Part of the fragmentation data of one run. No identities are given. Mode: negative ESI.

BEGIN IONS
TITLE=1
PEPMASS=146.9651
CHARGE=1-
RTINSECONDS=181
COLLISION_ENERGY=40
60.181 44
62.478 100
77.980 49
82.336 51
127.097 48
141.343 49
END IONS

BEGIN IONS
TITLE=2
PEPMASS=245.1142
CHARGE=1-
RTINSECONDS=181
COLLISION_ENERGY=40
56.961 28
72.993 33
78.936 23
129.103 50
142.980 76
148.102 28
217.076 28
227.001 33
245.118 100
END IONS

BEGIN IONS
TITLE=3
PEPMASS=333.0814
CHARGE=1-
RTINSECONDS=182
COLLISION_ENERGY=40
87.974 15
116.983 16
159.078 14
281.326 15
287.078 16
300.984 100
END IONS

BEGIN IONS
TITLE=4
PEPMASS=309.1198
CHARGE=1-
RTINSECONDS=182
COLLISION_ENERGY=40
59.013 13
146.083 41
215.039 100
215.065 48
217.122 15
300.989 43
309.116 79
END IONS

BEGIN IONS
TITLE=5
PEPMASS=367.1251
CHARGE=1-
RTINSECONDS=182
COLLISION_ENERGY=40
76.055 11
101.016 10
105.946 13
162.036 11
216.096 100
224.926 14
301.002 28
367.123 14
END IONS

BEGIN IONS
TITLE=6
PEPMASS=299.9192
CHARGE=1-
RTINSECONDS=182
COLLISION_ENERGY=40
71.400 26
79.125 29
93.448 29
99.438 30
135.660 31
174.436 32
187.943 30
219.518 100
219.545 72
END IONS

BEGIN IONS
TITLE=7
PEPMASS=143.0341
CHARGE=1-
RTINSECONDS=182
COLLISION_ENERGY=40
62.368 100
90.225 72
END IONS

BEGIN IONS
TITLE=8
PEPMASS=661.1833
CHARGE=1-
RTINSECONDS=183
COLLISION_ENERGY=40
176.085 84
301.000 100
370.360 68
430.331 89
474.129 76
END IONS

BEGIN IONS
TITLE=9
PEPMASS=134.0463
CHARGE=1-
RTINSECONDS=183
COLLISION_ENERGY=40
62.435 100
END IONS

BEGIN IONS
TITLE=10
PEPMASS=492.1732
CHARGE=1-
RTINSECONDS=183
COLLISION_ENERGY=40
213.789 29
213.840 100
213.894 53
257.852 31
300.983 40
492.179 80
END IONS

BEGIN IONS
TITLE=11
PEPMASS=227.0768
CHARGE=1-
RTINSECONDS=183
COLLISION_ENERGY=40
58.956 12
79.111 14
94.030 25
114.989 23
130.983 87
136.041 12
152.918 46
158.978 100
164.928 29
180.914 72
181.072 59
184.063 52
195.856 13
220.125 56
END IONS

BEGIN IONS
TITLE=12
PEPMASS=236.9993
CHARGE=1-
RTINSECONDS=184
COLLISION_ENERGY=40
88.093 22
104.995 23
115.004 47
120.995 100
132.991 42
169.013 42
END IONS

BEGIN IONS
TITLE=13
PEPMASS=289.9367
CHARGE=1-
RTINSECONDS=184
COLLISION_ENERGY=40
55.051 65
62.468 100
62.471 96
70.839 49
107.606 51
117.145 48
242.527 55
243.881 63
END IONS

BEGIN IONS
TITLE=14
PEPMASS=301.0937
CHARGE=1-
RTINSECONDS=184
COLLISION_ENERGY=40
70.878 17
113.035 12
123.009 18
164.928 25
218.077 100
END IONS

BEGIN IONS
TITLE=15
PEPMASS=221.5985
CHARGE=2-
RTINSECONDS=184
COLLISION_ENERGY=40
51.039 18
101.024 28
113.025 23
153.033 30
174.920 57
177.914 21
191.000 22
192.928 100
218.070 19
218.080 20
235.195 23
287.336 20
295.617 19
300.988 26
END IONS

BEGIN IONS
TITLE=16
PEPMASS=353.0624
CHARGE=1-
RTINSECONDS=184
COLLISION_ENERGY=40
76.963 27
89.869 25
93.991 26
218.055 31
295.109 44
301.001 100
353.066 49
END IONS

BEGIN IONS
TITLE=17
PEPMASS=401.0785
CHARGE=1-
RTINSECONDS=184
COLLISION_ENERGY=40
65.121 28
65.823 34
71.701 29
79.976 28
135.032 62
214.637 73
221.607 38
221.629 100
301.002 47
END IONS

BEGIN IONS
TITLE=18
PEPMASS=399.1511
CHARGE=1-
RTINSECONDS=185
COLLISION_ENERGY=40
63.029 32
71.013 55
101.024 38
235.845 31
237.101 94
280.869 37
293.138 34
300.977 52
399.157 100
END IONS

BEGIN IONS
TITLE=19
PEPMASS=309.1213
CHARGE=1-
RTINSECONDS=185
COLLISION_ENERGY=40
59.013 21
146.083 39
158.079 13
217.070 100
217.121 16
299.130 11
300.995 34
END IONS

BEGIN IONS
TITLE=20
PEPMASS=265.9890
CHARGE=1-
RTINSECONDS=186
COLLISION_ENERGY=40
63.940 4
76.960 3
133.016 8
134.046 100
150.041 30
176.059 5
219.819 20
219.848 13
219.986 13
END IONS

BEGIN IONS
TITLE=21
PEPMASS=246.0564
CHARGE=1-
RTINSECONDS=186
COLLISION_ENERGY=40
54.933 53
82.044 56
128.015 72
149.935 68
197.159 60
202.068 100
END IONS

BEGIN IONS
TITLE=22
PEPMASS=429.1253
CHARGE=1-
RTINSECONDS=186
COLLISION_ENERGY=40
92.673 30
149.228 35
214.341 100
214.394 47
221.614 86
221.637 74
300.989 62
END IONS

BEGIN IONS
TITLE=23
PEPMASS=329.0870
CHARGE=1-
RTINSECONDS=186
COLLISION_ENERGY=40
59.013 23
59.024 12
61.988 36
174.957 15
198.939 19
215.754 100
250.019 13
281.158 14
285.734 14
300.973 26
301.012 26
END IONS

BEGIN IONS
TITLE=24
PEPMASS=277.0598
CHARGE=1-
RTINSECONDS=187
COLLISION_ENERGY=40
59.330 15
71.595 15
75.259 15
75.344 16
81.213 18
93.007 17
118.426 21
187.025 29
219.731 100
END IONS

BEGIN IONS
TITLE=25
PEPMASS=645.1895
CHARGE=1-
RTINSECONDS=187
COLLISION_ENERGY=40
117.045 47
146.897 41
300.983 63
357.929 42
645.196 100
END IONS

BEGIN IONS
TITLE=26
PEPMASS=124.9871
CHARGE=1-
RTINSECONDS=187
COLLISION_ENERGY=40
59.442 100
84.218 87
END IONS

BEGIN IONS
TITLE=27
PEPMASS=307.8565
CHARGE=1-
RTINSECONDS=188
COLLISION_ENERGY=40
87.008 20
104.036 9
215.972 100
300.977 18
301.010 12
END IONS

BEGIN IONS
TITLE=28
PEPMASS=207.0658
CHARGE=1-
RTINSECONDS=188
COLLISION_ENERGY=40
59.013 2
73.029 4
75.003 14
92.996 4
103.920 2
118.992 65
139.002 3
161.045 17
162.960 2
162.982 100
163.028 2
179.037 2
186.985 2
207.068 2
END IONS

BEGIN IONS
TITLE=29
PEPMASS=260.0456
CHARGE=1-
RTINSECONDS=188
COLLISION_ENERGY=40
130.088 51
165.908 12
230.036 23
232.053 15
260.046 100
END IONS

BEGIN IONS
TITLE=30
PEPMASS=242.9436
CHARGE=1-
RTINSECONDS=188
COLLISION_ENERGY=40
78.959 3
87.008 4
118.966 11
146.960 73
174.955 100
200.812 3
216.990 28
224.035 4
END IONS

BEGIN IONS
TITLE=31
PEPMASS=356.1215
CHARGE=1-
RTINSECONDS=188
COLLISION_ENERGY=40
89.023 32
175.981 6
214.220 100
301.006 20
END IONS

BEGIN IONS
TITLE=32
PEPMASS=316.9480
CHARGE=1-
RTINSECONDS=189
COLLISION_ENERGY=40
72.025 15
89.024 27
112.984 100
215.766 25
215.822 24
300.992 26
END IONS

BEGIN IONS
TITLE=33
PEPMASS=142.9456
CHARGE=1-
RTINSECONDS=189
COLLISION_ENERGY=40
55.523 77
84.509 97
85.031 100
END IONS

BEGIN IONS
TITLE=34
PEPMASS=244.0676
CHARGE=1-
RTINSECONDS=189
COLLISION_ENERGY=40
151.114 26
175.961 33
216.076 100
244.071 71
END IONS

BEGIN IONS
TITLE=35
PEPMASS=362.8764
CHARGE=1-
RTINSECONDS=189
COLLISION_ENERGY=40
59.013 30
99.925 26
139.843 18
199.067 24
215.086 48
215.131 18
295.103 100
301.002 30
END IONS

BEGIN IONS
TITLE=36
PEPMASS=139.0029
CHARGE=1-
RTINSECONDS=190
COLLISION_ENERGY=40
52.074 97
52.900 95
63.068 90
65.994 91
69.005 87
70.886 96
76.941 90
87.030 90
113.946 81
117.012 88
119.161 88
121.980 83
134.055 100
137.172 89
END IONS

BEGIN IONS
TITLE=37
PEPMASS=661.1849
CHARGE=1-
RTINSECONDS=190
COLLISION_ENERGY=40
58.006 52
140.922 57
168.037 64
300.986 100
387.980 62
499.282 68
588.478 57
END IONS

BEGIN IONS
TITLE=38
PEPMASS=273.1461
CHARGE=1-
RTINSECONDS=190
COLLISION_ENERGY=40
138.112 16
158.979 17
184.063 20
227.067 100
END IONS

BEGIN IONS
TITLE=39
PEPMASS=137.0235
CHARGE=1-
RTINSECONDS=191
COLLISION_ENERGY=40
56.599 58
62.397 100
78.080 51
END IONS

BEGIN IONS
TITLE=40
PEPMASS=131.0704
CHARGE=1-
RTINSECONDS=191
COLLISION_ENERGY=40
62.375 100
76.771 93
110.666 79
110.687 75
115.708 81
119.421 75
END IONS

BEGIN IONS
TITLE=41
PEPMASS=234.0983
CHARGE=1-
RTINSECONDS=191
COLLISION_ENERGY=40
71.931 25
82.902 26
101.925 46
158.082 36
188.095 41
215.916 37
234.101 100
END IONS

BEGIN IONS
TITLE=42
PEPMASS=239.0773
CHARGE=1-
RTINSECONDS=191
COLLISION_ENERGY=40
102.957 52
133.903 14
138.949 15
155.015 16
183.915 17
210.897 30
215.093 100
215.120 81
END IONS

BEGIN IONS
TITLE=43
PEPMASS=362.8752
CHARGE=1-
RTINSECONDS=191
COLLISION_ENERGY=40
52.932 20
84.023 19
89.025 22
99.925 26
129.074 18
168.988 19
215.081 41
215.126 33
295.103 100
300.977 25
317.089 24
342.989 20
END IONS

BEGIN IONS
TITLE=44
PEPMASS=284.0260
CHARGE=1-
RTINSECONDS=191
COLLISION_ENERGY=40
60.969 20
75.930 17
98.956 29
114.952 30
142.947 54
256.032 100
END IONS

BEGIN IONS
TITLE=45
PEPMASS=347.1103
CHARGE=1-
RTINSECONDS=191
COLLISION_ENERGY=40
62.900 27
73.075 28
129.912 30
215.275 43
263.111 32
280.060 32
300.997 38
347.113 100
END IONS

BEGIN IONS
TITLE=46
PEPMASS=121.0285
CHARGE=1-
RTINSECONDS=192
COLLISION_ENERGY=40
50.560 6
53.997 5
56.856 6
60.985 6
62.367 11
65.465 6
68.171 7
107.687 6
121.029 100
END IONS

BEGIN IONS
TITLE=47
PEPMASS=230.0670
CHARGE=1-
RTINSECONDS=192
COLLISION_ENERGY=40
70.089 27
82.029 39
98.024 73
99.925 72
102.056 69
181.899 100
183.957 38
184.878 41
185.927 45
186.024 98
202.889 48
212.055 52
230.070 71
END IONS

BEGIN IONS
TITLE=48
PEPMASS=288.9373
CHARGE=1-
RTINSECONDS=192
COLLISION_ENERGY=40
63.812 27
75.848 28
77.604 28
88.379 26
116.443 35
125.247 33
158.979 48
174.957 57
216.289 44
216.335 32
221.600 35
221.622 100
227.465 32
END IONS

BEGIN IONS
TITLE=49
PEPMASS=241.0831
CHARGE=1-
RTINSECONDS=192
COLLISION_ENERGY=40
71.979 13
92.082 13
92.996 13
104.954 18
130.993 17
150.915 56
151.052 13
183.028 16
184.915 14
194.908 14
212.895 16
212.918 33
216.894 100
241.083 84
END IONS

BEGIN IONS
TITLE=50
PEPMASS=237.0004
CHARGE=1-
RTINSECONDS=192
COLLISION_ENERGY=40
115.003 67
120.997 100
132.991 37
152.998 60
203.022 29
231.040 30
END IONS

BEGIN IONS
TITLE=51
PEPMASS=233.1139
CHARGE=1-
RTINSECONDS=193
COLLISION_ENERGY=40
96.961 16
96.969 43
136.933 46
164.929 62
186.947 27
188.946 19
214.913 100
214.980 17
END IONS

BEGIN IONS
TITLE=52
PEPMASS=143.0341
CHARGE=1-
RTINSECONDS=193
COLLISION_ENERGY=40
53.902 100
54.974 97
87.986 98
96.081 100
102.100 92
END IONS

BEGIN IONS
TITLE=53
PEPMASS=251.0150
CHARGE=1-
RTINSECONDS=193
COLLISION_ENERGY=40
83.947 17
121.027 23
137.022 21
171.943 21
183.027 100
251.018 26
END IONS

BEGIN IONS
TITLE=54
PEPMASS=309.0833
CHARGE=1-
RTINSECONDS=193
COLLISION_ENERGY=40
59.013 63
104.954 47
146.083 100
147.993 36
193.999 35
213.039 35
301.005 83
309.083 66
END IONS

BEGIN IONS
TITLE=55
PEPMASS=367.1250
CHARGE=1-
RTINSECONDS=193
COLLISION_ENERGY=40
94.071 45
107.898 45
215.009 52
215.058 70
278.259 46
300.993 100
309.342 41
358.774 50
367.128 99
END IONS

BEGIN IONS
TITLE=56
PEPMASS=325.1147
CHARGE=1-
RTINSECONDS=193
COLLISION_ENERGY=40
57.034 30
59.013 37
63.952 37
64.921 29
101.024 41
181.072 71
207.080 32
300.988 67
325.116 100
END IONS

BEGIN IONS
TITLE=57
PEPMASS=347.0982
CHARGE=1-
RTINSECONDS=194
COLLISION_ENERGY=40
62.377 26
62.787 20
89.688 16
92.764 16
95.556 17
111.246 18
119.709 16
185.781 17
199.556 18
217.636 47
217.661 100
300.995 34
END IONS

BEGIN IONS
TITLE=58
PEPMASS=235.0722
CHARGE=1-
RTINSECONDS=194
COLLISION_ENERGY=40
72.036 10
127.080 11
138.929 11
148.040 17
158.145 11
166.924 12
215.774 17
215.799 100
216.921 15
235.074 11
END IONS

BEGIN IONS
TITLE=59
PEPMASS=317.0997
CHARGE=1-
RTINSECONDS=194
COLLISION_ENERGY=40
89.024 32
112.985 100
133.050 24
158.930 16
215.763 24
215.815 20
264.905 19
END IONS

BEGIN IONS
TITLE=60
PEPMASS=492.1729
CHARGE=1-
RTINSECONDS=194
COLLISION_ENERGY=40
69.946 5
122.061 6
150.058 18
156.806 6
179.004 7
214.116 8
214.138 100
239.847 6
300.971 10
301.011 13
444.415 6
END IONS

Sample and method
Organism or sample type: Triticum aestivum
Instrument: Thermo Q Exactive HF-X Orbitrap
Method: negative polarity, C18
Strain: Zhoumai 22
Extract: 80% methanol
Material: grain
Sample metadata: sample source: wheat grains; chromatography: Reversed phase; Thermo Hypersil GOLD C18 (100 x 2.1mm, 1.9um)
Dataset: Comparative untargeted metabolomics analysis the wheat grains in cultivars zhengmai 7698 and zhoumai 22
